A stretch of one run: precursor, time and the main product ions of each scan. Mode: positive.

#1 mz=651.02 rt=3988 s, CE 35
strong (>30%): 247.0442 318.2759 545.3883 569.0651
medium (5-30%): 184.1973 219.1869 446.2216 569.6723 632.5777 633.4455

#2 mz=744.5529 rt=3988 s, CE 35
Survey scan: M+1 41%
strong (>30%): 604.6677
medium (5-30%): 603.2675 603.8797 650.8575
weak (<5%): 535.8262 647.1631 700.5598 707.1904 722.0024 739.6971

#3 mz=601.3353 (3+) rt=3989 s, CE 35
strong (>30%): 545.1223 816.9297
medium (5-30%): 536.3252 582.5632 583.4987 590.4999 609.0180 695.0027 737.4398 850.7695

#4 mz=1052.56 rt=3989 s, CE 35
strong (>30%): 735.3511 806.4810 887.3843
medium (5-30%): 463.1793 491.3954 562.2267 788.4471 816.2360 988.6340 1034.8754

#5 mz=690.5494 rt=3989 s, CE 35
strong (>30%): 551.5772
medium (5-30%): 650.7734 674.0502
weak (<5%): 240.2406 577.8275 599.0370 620.5070 628.9186 671.0708 683.4422

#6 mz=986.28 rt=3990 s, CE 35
strong (>30%): 742.6755 787.0353 811.6714 919.4780 936.9893
medium (5-30%): 684.3336 940.1879

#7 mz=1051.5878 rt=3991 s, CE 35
strong (>30%): 735.3795 887.4598
medium (5-30%): 491.3505 562.0437 570.1692 643.3017 788.3813 806.4034
weak (<5%): 906.5841 1034.4021

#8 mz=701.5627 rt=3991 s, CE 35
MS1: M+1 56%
strong (>30%): 319.2212 338.2280 360.0443 365.4370 451.2651 566.9413 617.2274 683.0599
medium (5-30%): 364.3958 657.7504

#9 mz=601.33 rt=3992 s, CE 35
strong (>30%): 545.0412
medium (5-30%): 433.9020 508.9857 519.5380 556.6299 558.0425 565.5870 582.2090 583.0652
weak (<5%): 417.8329

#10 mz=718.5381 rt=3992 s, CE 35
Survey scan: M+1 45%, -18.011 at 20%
strong (>30%): 577.5136

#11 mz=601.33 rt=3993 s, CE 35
strong (>30%): 545.1115
medium (5-30%): 256.1735 283.3225 291.9546 327.3894 513.4081 549.3777 558.1891 582.9988 592.5424

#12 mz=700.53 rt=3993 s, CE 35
strong (>30%): 364.3976
medium (5-30%): 266.3133 337.2971 682.7667
weak (<5%): 264.2740 512.2008 559.4965 575.4822 598.1285 616.3347

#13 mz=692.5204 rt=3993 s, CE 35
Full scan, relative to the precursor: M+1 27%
strong (>30%): 551.6393
medium (5-30%): 583.0166 597.5151 647.9908 649.3017 650.6491 683.3161
weak (<5%): 229.2767 604.0555 646.3781

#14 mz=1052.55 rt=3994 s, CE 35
strong (>30%): 735.4865 887.4663
medium (5-30%): 491.4240 570.5244 806.3718
weak (<5%): 326.0902 522.3172 788.3107 977.0170 1035.7610

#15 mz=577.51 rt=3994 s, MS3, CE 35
strong (>30%): 265.2862
medium (5-30%): 166.7658 177.2714 221.1480 238.5108 239.2158 247.3030
weak (<5%): 237.3580 297.0140

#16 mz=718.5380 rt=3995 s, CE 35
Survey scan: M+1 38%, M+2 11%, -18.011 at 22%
strong (>30%): 577.4818
weak (<5%): 601.7971 691.1425

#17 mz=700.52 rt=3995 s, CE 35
strong (>30%): 337.1403 364.3523
medium (5-30%): 266.3345 568.2895 612.3697 615.1465 670.6617
weak (<5%): 341.1360 471.4252 682.4155

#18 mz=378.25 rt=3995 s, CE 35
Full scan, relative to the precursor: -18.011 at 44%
strong (>30%): 321.3106 360.0901 360.8157 369.3464
medium (5-30%): 123.0039 150.9935 289.1668 312.8739 328.9020 349.0979

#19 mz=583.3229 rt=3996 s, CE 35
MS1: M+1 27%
strong (>30%): 341.3907 565.1766
medium (5-30%): 313.2379 444.4587 455.2731 487.4392 507.2491 519.3014 566.8597 574.3148

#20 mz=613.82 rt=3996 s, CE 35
strong (>30%): 488.5393 594.9647 596.0115
medium (5-30%): 313.7833 412.7090 421.3528 474.4153 568.8572 570.1509 572.0231

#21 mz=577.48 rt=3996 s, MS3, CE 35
strong (>30%): 265.3020
medium (5-30%): 222.0789 237.0034 239.2635 247.1979 257.2748 263.5681 313.3449 321.1541 438.7545

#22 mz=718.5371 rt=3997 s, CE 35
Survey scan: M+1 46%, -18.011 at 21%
strong (>30%): 577.4962
weak (<5%): 575.4847 602.6465 674.5169 677.1729

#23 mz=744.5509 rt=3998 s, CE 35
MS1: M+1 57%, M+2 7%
strong (>30%): 603.6499
weak (<5%): 645.7326 692.6153

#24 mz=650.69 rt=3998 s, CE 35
strong (>30%): 219.1572 246.9492 545.2272 568.9041 632.2495
medium (5-30%): 184.1344 318.3130 564.0705 614.5698 629.0219

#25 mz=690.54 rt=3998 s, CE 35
strong (>30%): 549.6256 664.9119
medium (5-30%): 384.2673 487.1678 548.7977 600.0615 625.5240 628.3818 654.6701 659.2435

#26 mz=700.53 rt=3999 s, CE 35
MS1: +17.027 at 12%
strong (>30%): 364.3287
medium (5-30%): 266.2945 337.2211
weak (<5%): 292.3111 330.2128 392.7139 559.3050 642.6940 664.1116 669.6685

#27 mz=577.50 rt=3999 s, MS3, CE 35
strong (>30%): 189.7671 247.2546 265.0558 321.3752 503.5157
medium (5-30%): 295.3053 541.5710

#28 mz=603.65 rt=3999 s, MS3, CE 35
strong (>30%): 265.2756 339.2279
medium (5-30%): 156.9169 177.7478 246.7855 247.4805 303.3908 321.3576

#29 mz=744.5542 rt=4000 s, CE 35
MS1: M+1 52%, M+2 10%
strong (>30%): 603.5944
weak (<5%): 705.5145 726.3763 727.4095

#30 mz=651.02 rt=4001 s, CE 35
strong (>30%): 318.2348 568.8041 569.6484
medium (5-30%): 247.1807 296.9381 465.7005 545.0026 564.4589 632.5410 635.0862

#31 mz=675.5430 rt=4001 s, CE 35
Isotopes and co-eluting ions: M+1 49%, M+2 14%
strong (>30%): 360.1467 454.7283 561.2768 570.3755 619.3274
medium (5-30%): 396.3821 553.3333 554.0575 659.4784

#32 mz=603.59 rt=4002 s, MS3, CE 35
strong (>30%): 265.4072 321.3809
medium (5-30%): 177.3152 247.2880 339.5944 493.7115 529.6382 547.4178

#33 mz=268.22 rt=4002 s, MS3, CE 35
strong (>30%): 212.1205
medium (5-30%): 252.0967
weak (<5%): 165.9604

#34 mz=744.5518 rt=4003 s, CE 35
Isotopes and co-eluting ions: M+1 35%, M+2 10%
strong (>30%): 603.6519
weak (<5%): 498.3221

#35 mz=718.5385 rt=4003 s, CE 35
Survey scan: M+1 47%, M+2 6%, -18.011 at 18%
strong (>30%): 577.5645 578.6165
weak (<5%): 308.3049 563.1011 681.5319 702.4032 709.6120

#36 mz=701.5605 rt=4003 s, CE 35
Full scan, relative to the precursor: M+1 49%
strong (>30%): 364.3529 365.4306
medium (5-30%): 266.3281 337.2256 338.3746 553.0509 610.3682 654.8304 682.6258 683.7278

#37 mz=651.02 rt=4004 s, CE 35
strong (>30%): 568.8288
medium (5-30%): 219.0799 246.9878 307.1957 318.1102 381.4299 545.0361 564.3752 569.5396 649.2846

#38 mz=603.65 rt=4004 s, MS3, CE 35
strong (>30%): 265.2272 529.5830
medium (5-30%): 181.1450 201.3607 247.3148 319.6465 339.0367 344.6418 423.6947

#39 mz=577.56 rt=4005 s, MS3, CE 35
strong (>30%): 247.3505 265.2794 503.6277
medium (5-30%): 238.7402 267.1168 478.7930 541.8658 549.7445

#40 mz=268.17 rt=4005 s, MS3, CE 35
strong (>30%): 212.1043
weak (<5%): 183.9763 252.1717

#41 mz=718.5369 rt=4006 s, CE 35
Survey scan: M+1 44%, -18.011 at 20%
strong (>30%): 577.5405 578.5269
weak (<5%): 502.8909 535.6111 597.8507 663.9137 684.0434 692.8273 701.4120

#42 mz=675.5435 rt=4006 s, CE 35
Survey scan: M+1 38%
strong (>30%): 304.7702 639.5047

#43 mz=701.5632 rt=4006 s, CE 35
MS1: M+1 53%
strong (>30%): 364.3172
medium (5-30%): 337.3570 365.3688 436.2667 487.0583 489.0270 575.4196 625.0092 683.3740 684.3613

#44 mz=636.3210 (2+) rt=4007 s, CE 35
strong (>30%): 466.1783 537.1600 735.3788 806.4690 1106.4006
medium (5-30%): 491.2549 526.7354 553.5165 678.2337 788.5130

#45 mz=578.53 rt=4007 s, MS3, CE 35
strong (>30%): 221.5387 237.4931 247.2744 249.2253 265.2004 266.4815 295.1291 298.2451 503.7220
medium (5-30%): 391.4951

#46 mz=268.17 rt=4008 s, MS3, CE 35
strong (>30%): 212.0772
medium (5-30%): 252.2742
weak (<5%): 184.1622

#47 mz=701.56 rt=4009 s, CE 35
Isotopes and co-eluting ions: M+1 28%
strong (>30%): 364.3300 365.3893 570.1479 682.9398 683.6841
medium (5-30%): 471.0973 518.5942 548.5597 555.9028 611.4966

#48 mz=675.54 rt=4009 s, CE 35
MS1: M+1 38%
strong (>30%): 539.5475 546.9562 630.8192 650.2770 657.3565
medium (5-30%): 417.3112 544.4113 578.9415 595.1612 657.9857

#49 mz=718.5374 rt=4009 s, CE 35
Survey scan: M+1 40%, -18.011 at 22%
strong (>30%): 577.6048 578.5895
weak (<5%): 293.1929 542.5117 576.3946 603.5446 637.5843 686.8812 688.3733 701.1166

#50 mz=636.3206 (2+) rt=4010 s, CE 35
strong (>30%): 537.1367 735.2631 806.4427 1106.2629
medium (5-30%): 466.2701 553.8558 570.4833 581.5422 619.1420 1007.1332

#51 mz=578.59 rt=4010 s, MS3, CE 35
strong (>30%): 165.1887 181.1915 221.2788 240.1485 252.2133 266.5467 322.2161 504.1204
medium (5-30%): 191.0477 504.9520

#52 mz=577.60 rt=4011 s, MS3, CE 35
strong (>30%): 265.2549 503.6241
medium (5-30%): 238.3346 239.5782 263.4711 297.0219

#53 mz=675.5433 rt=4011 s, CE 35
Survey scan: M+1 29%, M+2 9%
strong (>30%): 599.8618 632.0498 639.7634 648.6254 657.2205 657.9072
medium (5-30%): 601.6390 604.6409 618.3737 629.1014

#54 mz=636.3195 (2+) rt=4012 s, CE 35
strong (>30%): 466.2026 537.2600 553.7130 735.3936 806.5048 1106.2627
medium (5-30%): 367.1003 641.4149 905.3912 1007.5135

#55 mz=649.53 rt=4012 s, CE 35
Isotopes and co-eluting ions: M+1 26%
strong (>30%): 184.0333 520.9716 600.3194 601.3109 631.2165 637.7139
medium (5-30%): 517.4464 595.1023 602.5409 631.8778

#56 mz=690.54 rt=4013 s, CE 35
strong (>30%): 549.5024
medium (5-30%): 644.2105
weak (<5%): 369.3481 408.3353 441.3542 497.8953 541.3509 571.2881 574.6942 680.9861

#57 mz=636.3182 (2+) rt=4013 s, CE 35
strong (>30%): 466.0610 537.2728 553.8447 735.3800 806.3984 1025.9219 1106.5732
medium (5-30%): 554.5208 807.3771 882.7316

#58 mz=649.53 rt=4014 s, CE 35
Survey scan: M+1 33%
strong (>30%): 184.0893 548.1383
medium (5-30%): 209.1773 317.2968 410.0203 412.8610 526.5939 554.4816 566.9791 631.5067

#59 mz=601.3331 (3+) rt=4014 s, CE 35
strong (>30%): 544.9637 816.9075
medium (5-30%): 245.2646 467.6810 546.0223 583.1254 592.0039 677.6274 768.6700 807.3898

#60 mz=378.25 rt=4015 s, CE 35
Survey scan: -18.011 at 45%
strong (>30%): 161.1421 212.9808 257.2014 288.8329 343.0609 359.9810 360.7556 369.3620 370.3768
medium (5-30%): 177.1142

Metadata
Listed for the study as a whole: food metagenome, blank sample
Acquired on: LTQ-FT (Thermo Fisher Scientific)
Run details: food: Cheeses (processed); organism: food metagenome
Project: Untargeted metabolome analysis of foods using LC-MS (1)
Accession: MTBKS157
